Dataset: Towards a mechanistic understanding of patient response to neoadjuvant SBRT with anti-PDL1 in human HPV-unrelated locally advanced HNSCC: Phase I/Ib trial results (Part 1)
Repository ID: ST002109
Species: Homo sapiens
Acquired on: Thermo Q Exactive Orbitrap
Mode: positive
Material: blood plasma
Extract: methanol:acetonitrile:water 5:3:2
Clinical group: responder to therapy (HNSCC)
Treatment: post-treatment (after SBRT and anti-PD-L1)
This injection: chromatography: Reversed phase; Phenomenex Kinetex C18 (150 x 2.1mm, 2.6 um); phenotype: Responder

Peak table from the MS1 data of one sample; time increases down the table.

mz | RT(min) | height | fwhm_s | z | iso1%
91.028 | 4.15 | 3.8e4 | 2 | - | -
113.024 | 4.16 | 3.8e4 | 2 | - | -
71.061 | 4.16 | 3.5e4 | 2 | - | -
190.071 | 4.17 | 1.6e5 | 37 | - | -
241.104 | 4.17 | 8.3e4 | 26 | - | -
200.092 | 4.17 | 3.7e4 | 6 | - | -
138.066 | 4.17 | 3.3e4 | 4 | - | -
301.141 | 4.17 | 3.3e4 | 5 | - | -
163.046 | 4.17 | 3.3e4 | 2 | - | -
216.018 | 4.17 | 3.2e4 | 2 | - | -
112.520 | 4.18 | 7.9e4 | 5 | - | -
156.077 | 4.19 | 5.0e4 | 3 | - | -
148.088 | 4.19 | 4.4e4 | 9 | - | -
75.101 | 4.19 | 3.9e4 | 6 | - | -
171.006 | 4.19 | 3.8e4 | 3 | - | -
142.962 | 4.19 | 3.3e4 | 3 | - | -
144.138 | 4.19 | 3.3e4 | 3 | - | -
242.022 | 4.19 | 3.2e4 | 2 | - | -
188.092 | 4.19 | 3.2e4 | 5 | - | -
190.993 | 4.19 | 7.1e4 | 20 | - | -
112.062 | 4.19 | 3.6e4 | 3 | - | -
221.994 | 4.19 | 2.9e4 | 4 | - | -
100.012 | 4.20 | 3.9e4 | 48 | - | -
667.176 | 4.21 | 2.7e4 | 3 | - | -
123.117 | 4.21 | 3.7e4 | 2 | - | -
154.050 | 4.22 | 3.0e4 | 3 | - | -
153.055 | 4.22 | 2.9e4 | 3 | - | -
165.091 | 4.22 | 3.4e4 | 6 | - | -
201.972 | 4.22 | 3.3e4 | 4 | - | -
174.128 | 4.22 | 3.1e4 | 6 | - | -
124.059 | 4.22 | 2.8e4 | 4 | - | -
168.123 | 4.22 | 2.6e4 | 3 | - | -
242.982 | 4.23 | 1.8e5 | 28 | - | -
185.023 | 4.23 | 1.0e5 | 24 | - | -
141.051 | 4.23 | 4.2e4 | 30 | - | -
197.992 | 4.23 | 4.0e4 | 9 | - | -
268.978 | 4.23 | 3.9e4 | 5 | - | -
115.070 | 4.23 | 3.6e4 | 23 | - | -
429.088 | 4.23 | 3.4e4 | 4 | - | -
212.092 | 4.23 | 3.3e4 | 5 | - | -
309.131 | 4.23 | 2.9e4 | 3 | - | -
141.055 | 4.24 | 4.0e4 | 8 | - | -
90.009 | 4.25 | 6.2e4 | 2 | - | -
69.034 | 4.25 | 2.9e4 | 3 | - | -
144.043 | 4.25 | 3.0e4 | 1 | - | -
142.991 | 4.27 | 4.4e4 | 9 | - | -
658.225 | 4.27 | 3.7e4 | 4 | - | -
301.141 | 4.27 | 3.5e4 | 9 | - | -
82.015 | 4.27 | 2.9e4 | 7 | - | -
510.185 | 4.29 | 4.6e4 | 15 | - | -
224.067 | 4.29 | 4.4e4 | 11 | - | -
332.206 | 4.29 | 4.2e4 | 5 | - | -
357.066 | 4.29 | 3.1e4 | 4 | - | -
129.055 | 4.29 | 2.6e5 | 32 | - | -
169.046 | 4.29 | 3.4e4 | 17 | - | -
216.123 | 4.29 | 3.4e4 | 12 | - | -
155.081 | 4.29 | 3.4e4 | 16 | - | -
116.043 | 4.29 | 3.2e4 | 4 | - | -
297.242 | 4.29 | 3.0e4 | 2 | - | -
107.071 | 4.29 | 2.7e4 | 5 | - | -
85.048 | 4.30 | 4.6e4 | 7 | - | -
145.040 | 4.30 | 4.0e4 | 2 | - | -
188.128 | 4.30 | 3.5e4 | 4 | - | -
185.081 | 4.30 | 3.2e4 | 3 | - | -
166.050 | 4.30 | 3.1e4 | 6 | - | -
156.077 | 4.30 | 3.0e4 | 23 | - | -
171.006 | 4.30 | 2.9e4 | 6 | - | -
150.091 | 4.30 | 2.9e4 | 3 | - | -
112.062 | 4.31 | 3.5e4 | 19 | - | -
228.232 | 4.32 | 3.4e4 | 4 | - | -
173.117 | 4.32 | 2.9e4 | 3 | - | -
269.107 | 4.35 | 2.4e4 | 2 | - | -
99.014 | 4.37 | 1.0e5 | 2 | - | -
658.224 | 4.37 | 2.5e4 | 3 | - | -
124.059 | 4.37 | 2.8e4 | 2 | - | -
482.154 | 4.37 | 2.6e4 | 3 | - | -
127.058 | 4.37 | 2.6e4 | 3 | - | -
216.123 | 4.40 | 4.2e4 | 30 | - | -
201.972 | 4.40 | 3.4e4 | 9 | - | -
228.232 | 4.40 | 3.4e4 | 15 | - | -
268.978 | 4.40 | 2.9e4 | 9 | - | -
199.133 | 4.40 | 2.8e4 | 11 | - | -
235.133 | 4.40 | 2.8e4 | 5 | - | -
150.055 | 4.40 | 2.5e4 | 2 | - | -
129.055 | 4.41 | 2.1e5 | 6 | - | -
198.992 | 4.41 | 3.9e4 | 36 | - | -
667.176 | 4.41 | 3.1e4 | 11 | - | -
150.027 | 4.41 | 2.8e4 | 7 | - | -
297.242 | 4.41 | 2.7e4 | 9 | - | -
521.137 | 4.42 | 3.5e4 | 18 | - | -
188.100 | 4.42 | 2.9e4 | 6 | - | -
207.033 | 4.43 | 3.1e4 | 12 | - | -
124.059 | 4.43 | 2.8e4 | 6 | - | -
374.097 | 4.44 | 2.4e4 | 3 | - | -
168.123 | 4.45 | 2.9e4 | 3 | - | -
211.169 | 4.45 | 2.5e4 | 7 | - | -
143.082 | 4.45 | 2.3e4 | 5 | - | -
107.071 | 4.46 | 3.1e4 | 11 | - | -
521.118 | 4.46 | 2.9e4 | 9 | - | -
167.977 | 4.46 | 2.8e4 | 10 | - | -
85.048 | 4.46 | 2.6e4 | 9 | - | -
152.036 | 4.46 | 3.0e4 | 4 | - | -
510.186 | 4.46 | 2.8e4 | 4 | - | -
127.058 | 4.46 | 2.5e4 | 2 | - | -
121.101 | 4.48 | 3.7e4 | 8 | - | -
187.071 | 4.48 | 2.9e4 | 6 | - | -
201.972 | 4.48 | 2.4e4 | 2 | - | -
129.055 | 4.50 | 2.1e5 | 3 | - | -
132.004 | 4.50 | 2.7e4 | 7 | - | -
253.216 | 4.50 | 2.7e4 | 6 | - | -
612.161 | 4.50 | 2.7e4 | 6 | - | -
150.055 | 4.54 | 2.5e4 | 5 | - | -
113.096 | 4.55 | 2.7e4 | 7 | - | -
110.522 | 4.56 | 1.3e5 | 2 | - | -
94.066 | 4.56 | 3.4e4 | 20 | - | -
85.048 | 4.56 | 3.1e4 | 3 | - | -
214.122 | 4.56 | 3.0e4 | 6 | - | -
211.169 | 4.56 | 2.7e4 | 2 | - | -
297.242 | 4.56 | 2.2e4 | 4 | - | -
174.076 | 4.56 | 2.9e4 | 6 | - | -
125.024 | 4.56 | 2.7e4 | 8 | - | -
210.112 | 4.56 | 2.6e4 | 4 | - | -
235.133 | 4.57 | 3.1e4 | 9 | - | -
124.059 | 4.57 | 2.2e4 | 3 | - | -
667.176 | 4.58 | 3.0e4 | 2 | - | -
83.038 | 4.58 | 2.4e4 | 3 | - | -
109.065 | 4.58 | 2.8e4 | 13 | - | -
510.185 | 4.59 | 3.4e4 | 6 | - | -
188.092 | 4.59 | 2.6e4 | 6 | - | -
133.975 | 4.60 | 4.0e4 | 39 | - | -
188.128 | 4.60 | 2.9e4 | 3 | - | -
141.102 | 4.60 | 2.8e4 | 10 | - | -
201.972 | 4.60 | 2.8e4 | 4 | - | -
107.086 | 4.60 | 2.7e4 | 12 | - | -
198.112 | 4.60 | 2.4e4 | 7 | - | -
129.074 | 4.60 | 5.3e4 | 20 | - | -
103.087 | 4.60 | 3.1e4 | 15 | - | -
108.518 | 4.61 | 3.7e4 | 20 | - | -
89.072 | 4.61 | 3.0e4 | 10 | - | -
75.045 | 4.61 | 2.8e4 | 21 | - | -
411.093 | 4.61 | 2.4e4 | 6 | - | -
129.055 | 4.62 | 3.3e5 | 10 | 1 | 9
167.081 | 4.62 | 3.0e4 | 29 | - | -
76.077 | 4.62 | 2.9e4 | 8 | - | -
111.064 | 4.62 | 2.8e4 | 14 | - | -
143.082 | 4.62 | 2.4e4 | 3 | - | -
159.065 | 4.62 | 2.8e4 | 8 | - | -
429.088 | 4.62 | 2.8e4 | 3 | - | -
164.107 | 4.62 | 2.6e4 | 6 | - | -
221.117 | 4.62 | 2.3e4 | 3 | - | -
68.994 | 4.63 | 3.4e4 | 4 | - | -
186.112 | 4.63 | 3.2e4 | 15 | - | -
332.206 | 4.63 | 3.1e4 | 14 | - | -
83.537 | 4.63 | 3.0e4 | 3 | - | -
152.082 | 4.63 | 3.0e4 | 6 | - | -
193.989 | 4.64 | 2.6e4 | 4 | - | -
188.100 | 4.64 | 3.5e4 | 13 | - | -
106.050 | 4.64 | 2.4e4 | 2 | - | -
129.091 | 4.64 | 2.4e4 | 4 | - | -
85.048 | 4.65 | 3.1e4 | 17 | - | -
107.086 | 4.65 | 2.6e4 | 4 | - | -
214.123 | 4.69 | 3.1e4 | 3 | - | -
147.029 | 4.70 | 3.2e4 | 12 | - | -
198.097 | 4.70 | 2.7e4 | 3 | - | -
214.107 | 4.70 | 2.7e4 | 15 | - | -
225.185 | 4.70 | 2.6e4 | 3 | - | -
201.972 | 4.70 | 2.6e4 | 5 | - | -
374.098 | 4.71 | 3.1e4 | 4 | - | -
150.027 | 4.71 | 2.9e4 | 14 | - | -
188.128 | 4.71 | 2.9e4 | 10 | - | -
95.050 | 4.71 | 2.8e4 | 13 | - | -
129.055 | 4.72 | 2.8e5 | 2 | - | -
195.102 | 4.72 | 3.8e4 | 34 | - | -
89.072 | 4.72 | 3.0e4 | 10 | - | -
165.055 | 4.72 | 2.9e4 | 5 | - | -
90.948 | 4.72 | 2.6e4 | 11 | - | -
291.951 | 4.72 | 3.2e4 | 17 | - | -
118.058 | 4.72 | 2.6e4 | 3 | - | -
115.070 | 4.73 | 2.5e4 | 12 | - | -
83.537 | 4.74 | 2.4e4 | 9 | - | -
521.119 | 4.74 | 2.7e4 | 4 | - | -
129.055 | 4.75 | 2.7e5 | 3 | - | -
146.030 | 4.75 | 3.1e4 | 5 | - | -
186.112 | 4.75 | 2.7e4 | 14 | - | -
106.050 | 4.76 | 2.6e4 | 4 | - | -
114.967 | 4.76 | 2.9e4 | 6 | - | -
126.046 | 4.78 | 2.4e4 | 3 | - | -
165.983 | 4.80 | 2.9e4 | 4 | - | -
154.123 | 4.80 | 2.5e4 | 5 | - | -
337.075 | 4.81 | 2.7e4 | 7 | - | -
73.533 | 4.81 | 2.4e4 | 4 | - | -
141.102 | 4.82 | 2.5e4 | 7 | - | -
357.066 | 4.82 | 2.3e4 | 3 | - | -
193.989 | 4.83 | 3.3e4 | 13 | - | -
162.967 | 4.83 | 2.9e4 | 4 | - | -
228.232 | 4.83 | 2.7e4 | 12 | - | -
181.988 | 4.83 | 2.6e4 | 4 | - | -
197.992 | 4.83 | 2.5e4 | 4 | - | -
114.964 | 4.83 | 2.5e4 | 9 | - | -
111.064 | 4.83 | 2.4e4 | 4 | - | -
129.055 | 4.84 | 2.6e5 | 4 | - | -
150.055 | 4.84 | 3.2e4 | 8 | - | -
227.164 | 4.84 | 3.1e4 | 6 | - | -
193.122 | 4.84 | 3.0e4 | 6 | - | -
76.077 | 4.84 | 2.9e4 | 9 | - | -
406.138 | 4.84 | 2.9e4 | 8 | - | -
125.003 | 4.84 | 2.9e4 | 12 | - | -
297.242 | 4.84 | 2.8e4 | 6 | - | -
188.100 | 4.84 | 2.6e4 | 10 | - | -
269.247 | 4.84 | 2.5e4 | 8 | - | -
128.046 | 4.84 | 2.3e4 | 6 | - | -
201.148 | 4.84 | 2.3e4 | 2 | - | -
210.112 | 4.84 | 2.3e4 | 4 | - | -
108.518 | 4.85 | 2.3e4 | 3 | - | -
125.043 | 4.85 | 2.3e4 | 2 | - | -
90.948 | 4.86 | 2.4e4 | 3 | - | -
133.101 | 4.88 | 3.2e4 | 20 | - | -
188.128 | 4.88 | 2.7e4 | 2 | - | -
253.216 | 4.88 | 2.5e4 | 6 | - | -
187.071 | 4.88 | 2.8e4 | 7 | - | -
114.968 | 4.88 | 2.5e4 | 4 | - | -
118.058 | 4.88 | 2.4e4 | 8 | - | -
172.206 | 4.88 | 2.3e4 | 2 | - | -
95.050 | 4.88 | 2.2e4 | 3 | - | -
225.185 | 4.90 | 2.4e4 | 7 | - | -
89.072 | 4.90 | 2.3e4 | 2 | - | -
168.055 | 4.91 | 2.5e4 | 5 | - | -
126.956 | 4.92 | 2.2e4 | 4 | - | -
174.991 | 4.93 | 2.6e4 | 4 | - | -
411.093 | 4.93 | 2.5e4 | 5 | - | -
120.066 | 4.93 | 2.2e4 | 3 | - | -
197.992 | 4.93 | 2.8e4 | 5 | - | -
381.986 | 4.94 | 2.8e4 | 4 | - | -
129.055 | 4.94 | 2.4e5 | 2 | - | -
152.082 | 4.96 | 2.3e4 | 4 | - | -
